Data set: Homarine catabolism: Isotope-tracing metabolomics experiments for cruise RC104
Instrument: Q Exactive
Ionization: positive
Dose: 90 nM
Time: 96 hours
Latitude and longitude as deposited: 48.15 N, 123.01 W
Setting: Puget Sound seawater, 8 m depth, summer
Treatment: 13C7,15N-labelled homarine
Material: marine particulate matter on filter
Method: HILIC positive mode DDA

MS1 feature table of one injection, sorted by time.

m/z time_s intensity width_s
95.0495 1099 8.9e4 19
147.1126 1118 9.0e4 41
166.0460 1122 7.6e5 68
95.0495 1138 9.4e4 26
95.0495 1150 1.7e5 34
259.1472 1152 5.6e5 28
318.1117 1152 1.3e5 48
175.1188 1170 5.5e5 46
95.0495 1185 1.1e5 7
95.0495 1194 1.1e5 7
166.0460 1204 7.5e5 111
95.0495 1214 1.5e5 37
152.0472 1268 1.4e5 653
95.0495 1272 1.8e5 80
90.0918 1298 4.1e5 6
149.0232 1317 9.4e4 504
391.2838 1317 8.3e4 6
95.0495 1331 1.8e5 27
84.0118 1371 8.8e4 199
143.0395 1381 1.8e5 274
140.0211 1381 9.7e4 532
95.0495 1382 2.7e5 36
119.0397 1382 8.8e4 20
197.0083 1385 3.8e5 503
181.0307 1387 1.0e6 482
199.0413 1387 2.0e5 366
157.0284 1388 9.7e4 440
225.0204 1389 1.7e5 452
142.0540 1389 1.5e5 511
123.0404 1391 1.4e7 530
239.0211 1391 1.6e5 413
231.9827 1391 1.2e5 427
126.0413 1391 8.8e4 523
82.0143 1392 7.9e5 76
118.0351 1394 2.8e5 28
125.0379 1395 2.1e6 528
97.9917 1395 1.8e6 530
314.9974 1395 8.6e4 71
141.0507 1396 3.8e6 524
312.9999 1396 3.2e5 410
83.0151 1396 1.1e5 68
124.0436 1398 6.1e5 526
155.9817 1398 3.4e5 66
143.0300 1398 2.0e5 55
124.0376 1398 9.7e4 527
158.0148 1399 1.9e5 49
269.0102 1399 1.1e5 96
166.0460 1406 1.2e6 129
119.0397 1406 9.9e4 10
182.0235 1407 1.9e5 539
182.0773 1407 1.6e5 195
116.0021 1409 2.3e5 73
100.0247 1410 1.7e6 61
118.0350 1410 3.3e5 33
140.9970 1410 1.1e5 68
237.9871 1410 8.3e4 415
391.2837 1412 1.6e5 14
102.0342 1416 1.8e5 316
195.9742 1419 8.2e4 25
122.0064 1427 2.0e6 34
137.9837 1427 3.8e5 30
98.9906 1427 8.3e4 17
163.0326 1428 2.6e5 32
118.0652 1429 1.6e6 468
96.9577 1429 3.4e5 32
122.9698 1429 3.4e5 36
136.9496 1429 2.7e5 36
165.0120 1429 1.5e5 32
284.9266 1429 1.4e5 27
140.0167 1430 1.1e5 16
244.9342 1430 1.0e5 26
95.0495 1431 6.5e5 44
161.9987 1431 2.2e5 35
140.9713 1431 9.1e4 23
129.3329 1431 8.7e4 7
120.9723 1432 2.4e6 43
162.9289 1432 6.7e5 44
189.9572 1432 9.4e4 30
202.9214 1434 9.7e5 38
203.9555 1434 2.3e5 40
187.9779 1434 1.3e5 33
188.9414 1435 4.8e5 47
187.9447 1436 4.4e5 56
140.0168 1436 9.3e4 21
95.0495 1438 6.9e5 8
242.9139 1438 9.1e4 38
268.8930 1439 5.7e5 57
129.3330 1439 1.8e5 9
160.9646 1439 1.4e5 47
215.0890 1439 9.6e4 55
128.9801 1441 1.2e5 11
227.9370 1442 2.9e5 52
229.9496 1442 1.4e5 39
334.8647 1442 1.1e5 30
440.8291 1442 1.1e5 37
253.9162 1444 1.1e5 19
102.0222 1444 1.0e5 38
216.0962 1446 8.6e4 45
414.8496 1449 1.2e5 49
332.9003 1451 2.0e5 48
